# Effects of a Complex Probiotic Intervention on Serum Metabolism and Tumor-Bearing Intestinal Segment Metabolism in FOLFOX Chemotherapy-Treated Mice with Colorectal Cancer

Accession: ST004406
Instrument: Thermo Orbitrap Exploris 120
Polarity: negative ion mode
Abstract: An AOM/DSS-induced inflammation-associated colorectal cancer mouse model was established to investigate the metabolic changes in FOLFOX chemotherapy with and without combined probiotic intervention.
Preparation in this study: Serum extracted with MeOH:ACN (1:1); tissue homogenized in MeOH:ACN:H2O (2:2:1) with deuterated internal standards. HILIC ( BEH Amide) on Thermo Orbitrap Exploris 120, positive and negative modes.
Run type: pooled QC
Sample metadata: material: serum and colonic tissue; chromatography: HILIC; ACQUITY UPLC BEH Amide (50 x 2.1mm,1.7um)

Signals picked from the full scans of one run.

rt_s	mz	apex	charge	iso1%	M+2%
91	659.054	1.6e5	-	-	-
91	999.638	1.5e5	-	-	-
91	803.999	1.4e5	-	-	-
91	930.008	1.3e5	-	-	-
91	519.244	1.2e5	-	-	-
91	294.178	1.1e5	-	-	-
91	984.671	1.0e5	-	-	-
91	731.330	9.7e4	-	-	-
91	150.886	9.5e4	-	-	-
91	93.622	9.5e4	-	-	-
91	1014.680	4.3e5	1	32	-
91	978.678	4.1e5	-	-	-
91	871.341	2.3e5	-	-	-
91	731.997	2.3e5	2	53	-
91	351.056	2.2e5	-	-	-
91	220.031	2.0e5	-	-	-
91	1017.007	1.8e5	-	-	-
91	1104.015	1.8e5	-	-	-
91	1080.509	1.7e5	2	89	-
91	929.261	1.5e5	-	-	-
91	1063.265	1.4e5	-	-	-
91	906.253	1.3e5	-	-	-
91	979.010	1.3e5	-	-	-
91	131.071	1.2e5	-	-	-
91	642.993	1.1e5	-	-	-
91	164.057	1.1e5	-	-	-
91	948.250	1.0e5	-	-	-
91	900.556	1.0e5	-	-	-
91	154.947	8.1e4	-	-	-
92	311.221	1.7e6	1	21	-
92	980.675	5.7e5	1	21	-
92	1077.015	2.1e5	-	-	-
92	1012.758	2.0e5	-	-	-
92	729.001	1.7e5	-	-	-
92	1005.684	1.6e5	-	-	-
92	1052.512	1.6e5	-	-	-
92	946.672	1.6e5	-	-	-
92	1065.762	1.5e5	-	-	-
92	1170.270	1.4e5	-	-	-
92	194.009	1.4e5	-	-	-
92	901.552	1.3e5	-	-	-
92	1186.516	1.2e5	-	-	-
92	1133.013	9.8e4	2	110	-
93	836.505	2.7e5	-	-	-
93	904.755	1.9e5	-	-	-
93	942.759	1.8e5	-	-	-
93	813.566	1.7e5	-	-	-
93	1160.015	1.6e5	-	-	-
93	1146.766	1.2e5	-	-	-
93	820.335	1.1e5	-	-	-
93	850.644	1.3e6	1	27	7
93	834.631	3.7e5	-	-	-
93	929.759	2.3e5	2	118	-
93	1010.262	2.0e5	-	-	-
93	1080.010	1.8e5	-	-	-
93	1012.684	1.6e5	-	-	-
93	1157.019	1.3e5	-	-	-
93	931.508	1.1e5	-	-	-
93	838.252	1.1e5	-	-	-
93	363.207	8.6e4	-	-	-
94	943.509	6.5e5	-	-	-
94	942.012	3.8e5	-	-	-
94	305.053	3.6e5	-	-	-
94	941.512	1.9e5	-	-	-
94	797.648	1.7e5	-	-	-
94	1065.262	1.6e5	1	81	-
94	1144.768	1.5e5	-	-	-
94	307.050	1.2e5	-	-	-
94	1092.264	1.2e5	-	-	-
94	94.294	1.2e5	-	-	-
94	676.996	1.2e5	-	-	-
94	472.276	1.1e5	-	-	-
95	905.599	2.3e5	-	-	-
95	1158.017	1.7e5	-	-	-
95	890.006	1.5e5	-	-	-
95	833.628	7.4e5	-	-	-
95	947.503	3.1e5	-	-	-
95	470.279	1.8e5	-	-	-
95	923.572	9.6e4	-	-	-
95	838.748	9.2e4	-	-	-
95	211.000	8.9e4	-	-	-
96	835.629	3.7e5	1	29	-
96	1172.267	2.4e5	2	71	-
96	94.183	2.3e5	-	-	-
96	904.256	2.0e5	-	-	-
96	782.004	1.8e5	2	70	-
96	831.612	1.6e5	-	-	-
96	1066.759	1.5e5	-	-	-
96	921.572	1.4e5	-	-	-
96	907.600	1.4e5	-	-	-
96	1144.266	1.4e5	-	-	-
96	875.665	1.3e5	-	-	-
96	1078.762	1.3e5	-	-	-
96	93.959	1.3e5	-	-	-
96	893.000	1.2e5	-	-	-
96	797.506	1.2e5	-	-	-
96	903.588	1.1e5	-	-	-
96	167.033	1.1e5	-	-	-
96	623.993	8.6e4	-	-	-
97	819.613	1.3e6	1	54	-
97	839.001	4.1e5	-	-	-
97	1013.348	2.4e5	-	-	-
97	1012.014	1.6e5	-	-	-
97	1103.518	1.6e5	-	-	-
97	1186.017	1.4e5	1	74	-
97	933.752	1.4e5	-	-	-
97	871.686	1.3e5	-	-	-
97	906.603	1.1e5	-	-	-
97	676.331	1.1e5	-	-	-
97	137.024	9.4e4	-	-	-
97	982.672	3.2e5	-	-	-
97	815.581	2.8e5	1	55	-
97	918.007	2.3e5	-	-	-
97	1174.265	1.2e5	-	-	-
97	657.997	9.6e4	-	-	-
98	817.597	7.2e5	-	-	-
98	822.619	2.8e5	1	60	-
98	1017.675	1.5e5	-	-	-
98	924.344	1.3e5	-	-	-
98	605.660	1.3e5	-	-	-
98	920.003	1.2e5	-	-	-
98	928.760	1.1e5	-	-	-
98	642.425	1.1e5	-	-	-
98	604.994	1.1e5	-	-	-
98	982.338	9.7e4	-	-	-
99	944.757	3.2e5	-	-	-
99	838.503	3.1e5	-	-	-
99	1105.513	2.0e5	-	-	-
99	729.500	1.7e5	-	-	-
99	1076.515	1.7e5	-	-	-
99	1103.018	1.5e5	-	-	-
99	765.335	1.4e5	-	-	-
99	1145.763	1.2e5	-	-	-
99	878.252	9.9e4	-	-	-
99	1169.274	8.6e4	-	-	-
99	1064.762	1.7e5	-	-	-
99	905.754	1.6e5	-	-	-
99	551.992	1.3e5	-	-	-
99	916.009	1.2e5	-	-	-
99	767.997	1.2e5	-	-	-
99	841.998	1.0e5	-	-	-
99	409.985	9.3e4	-	-	-
99	1013.009	8.5e4	-	-	-
100	945.007	8.6e5	2	88	-
100	1011.261	2.5e5	2	85	-
100	1031.681	2.2e5	-	-	-
100	927.007	2.2e5	-	-	-
100	837.257	1.3e5	-	-	-
100	1053.509	1.1e5	-	-	-
101	81.948	1.1e6	-	-	-
101	222.025	5.6e5	-	-	-
101	1016.011	4.8e5	-	-	-
101	1015.345	4.3e5	-	-	-
101	319.239	2.1e5	-	-	-
101	172.097	2.1e6	-	-	-
101	202.107	2.0e6	-	-	-
101	785.000	4.6e5	-	-	-
101	1053.343	4.2e5	-	-	-
101	783.003	4.1e5	-	-	-
101	837.504	4.1e5	-	-	-
101	137.035	2.9e5	-	-	-
101	1035.676	2.4e5	-	-	-
101	1079.013	2.3e5	-	-	-
102	71.013	1.4e6	-	-	-
102	579.388	9.1e5	-	-	-
102	163.839	8.6e5	-	-	-
102	209.031	7.1e5	-	-	-
102	162.842	7.1e5	-	-	-
102	144.045	6.9e5	-	-	-
102	137.986	6.3e5	-	-	-
102	273.169	5.9e5	-	-	-
102	186.076	5.4e5	-	-	-
102	116.035	5.0e5	-	-	-
102	443.255	4.6e5	-	-	-
102	147.066	4.5e5	-	-	-
102	159.029	4.5e5	-	-	-
102	874.666	4.2e5	-	-	-
102	315.208	2.7e5	-	-	-
102	142.050	2.3e5	-	-	-
102	317.224	2.2e5	-	-	-
103	761.536	2.0e6	-	-	-
103	947.574	1.9e6	1	43	-
103	793.590	1.8e6	1	39	23
103	791.579	1.8e6	-	-	-
103	136.891	1.6e6	-	-	-
103	215.032	1.1e6	-	-	-
103	250.107	1.1e6	-	-	-
103	165.837	1.0e6	-	-	-
103	85.063	1.0e6	-	-	-
103	74.024	9.9e5	-	-	-
103	296.099	8.6e5	-	-	-
103	789.566	8.2e5	-	-	-
103	779.579	8.2e5	1	49	42
103	821.619	8.1e5	-	-	-
103	715.571	8.1e5	-	-	-
103	164.839	8.1e5	-	-	-
103	749.532	7.5e5	-	-	-
103	332.075	7.2e5	-	-	-
103	655.423	7.1e5	-	-	-
103	739.462	5.5e5	-	-	-
